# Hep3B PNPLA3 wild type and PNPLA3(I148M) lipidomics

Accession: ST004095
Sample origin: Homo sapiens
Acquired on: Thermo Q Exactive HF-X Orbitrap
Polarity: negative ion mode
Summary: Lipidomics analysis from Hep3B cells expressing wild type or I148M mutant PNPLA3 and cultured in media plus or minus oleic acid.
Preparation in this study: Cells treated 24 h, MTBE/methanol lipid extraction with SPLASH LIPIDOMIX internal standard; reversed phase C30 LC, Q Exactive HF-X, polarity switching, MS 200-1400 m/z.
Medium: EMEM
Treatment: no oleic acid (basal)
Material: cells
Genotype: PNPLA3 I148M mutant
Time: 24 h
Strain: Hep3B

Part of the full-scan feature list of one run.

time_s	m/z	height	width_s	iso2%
945	1051.8273	6.4e4	6	-
945	1009.6237	5.7e4	11	-
945	1020.7206	5.3e4	6	-
945	1076.8873	4.4e4	33	-
945	943.6462	4.1e4	9	-
946	1670.3508	1.1e5	10	53
946	983.8396	8.1e4	9	-
946	971.6553	7.7e4	16	-
946	915.6284	5.2e4	32	-
946	908.5616	5.0e4	5	-
946	1077.6106	4.4e4	11	-
946	1008.9002	4.2e4	14	-
946	846.6728	4.0e4	6	-
947	870.6674	2.5e5	6	-
947	840.5732	1.4e5	7	-
947	941.6371	8.3e4	16	-
947	872.6764	6.2e4	5	-
947	943.7107	6.0e4	15	-
947	857.2036	5.8e4	13	-
947	850.4015	5.7e4	16	-
947	294.1792	5.2e4	40	-
947	1738.3344	4.8e4	5	-
947	567.5358	4.0e4	26	-
947	977.6763	3.9e4	10	-
948	927.6689	3.1e5	14	-
948	710.6498	8.7e4	14	-
948	1056.6246	7.2e4	13	-
948	858.1249	5.5e4	14	-
948	824.6623	5.5e4	6	-
948	938.6544	5.4e4	5	-
948	582.5301	4.7e4	19	-
948	1120.7733	4.6e4	6	-
948	989.6389	4.0e4	8	-
948	750.5291	4.0e4	44	-
948	297.1619	3.9e4	35	-
948	214.4188	3.8e4	15	-
948	214.4243	3.8e4	13	-
948	271.1915	3.7e4	11	-
948	215.0920	3.7e4	19	-
948	791.6092	3.6e4	4	-
949	1189.7659	6.9e4	18	-
949	848.6522	6.6e4	15	-
949	297.2433	5.7e4	14	-
949	914.5892	3.8e4	5	-
949	645.1502	3.7e4	11	-
950	1399.8668	2.3e5	6	28
950	738.5861	1.5e5	6	-
950	1353.8609	1.3e5	5	-
950	1234.7630	1.1e5	7	-
950	670.5992	9.5e4	7	-
950	367.2642	7.4e4	8	-
950	750.6266	6.1e4	5	-
950	1121.7777	6.0e4	4	-
950	1468.8553	5.2e4	4	-
950	485.4196	5.2e4	27	-
950	333.0953	4.0e4	11	-
950	701.5091	3.5e4	8	-
951	746.5708	3.0e5	6	11
951	778.5624	2.0e5	10	-
951	1130.6290	9.2e4	12	-
951	942.6433	8.9e4	14	-
951	1409.8864	6.6e4	6	-
951	1129.7464	5.8e4	10	-
951	681.6123	5.1e4	18	-
952	792.6130	1.5e5	24	-
952	964.6300	1.0e5	5	-
952	473.2824	1.0e5	20	-
952	481.3322	9.9e4	22	-
952	203.0597	8.6e4	220	-
952	692.5715	7.1e4	7	-
952	983.6156	4.9e4	29	-
952	866.5887	4.6e4	32	-
952	230.9858	4.5e4	21	-
952	733.6188	4.1e4	4	-
952	678.6035	3.5e4	7	-
953	818.6278	3.1e5	6	37
953	1198.8044	1.5e5	5	-
953	691.5673	9.2e4	9	-
953	407.1686	8.2e4	58	-
953	727.6481	7.2e4	22	-
953	870.6220	5.3e4	13	-
953	302.8291	4.3e4	49	-
953	814.5609	3.9e4	12	-
953	716.6165	3.8e4	19	-
954	1222.8033	1.3e5	5	38
954	657.4744	9.2e4	70	-
954	1124.6119	5.7e4	16	-
954	500.4383	5.3e4	32	-
954	362.8753	4.7e4	33	-
954	1259.5822	4.3e4	17	-
954	812.5850	6.3e4	45	-
954	851.6268	4.5e4	6	-
954	841.6277	3.8e4	34	-
956	715.6145	5.6e4	35	-
957	868.6445	1.5e5	25	-
957	916.6022	7.7e4	7	-
957	888.6611	6.5e4	23	-
957	650.5173	4.8e4	75	-
957	1644.3377	4.0e4	11	-
958	811.5815	1.0e5	50	-
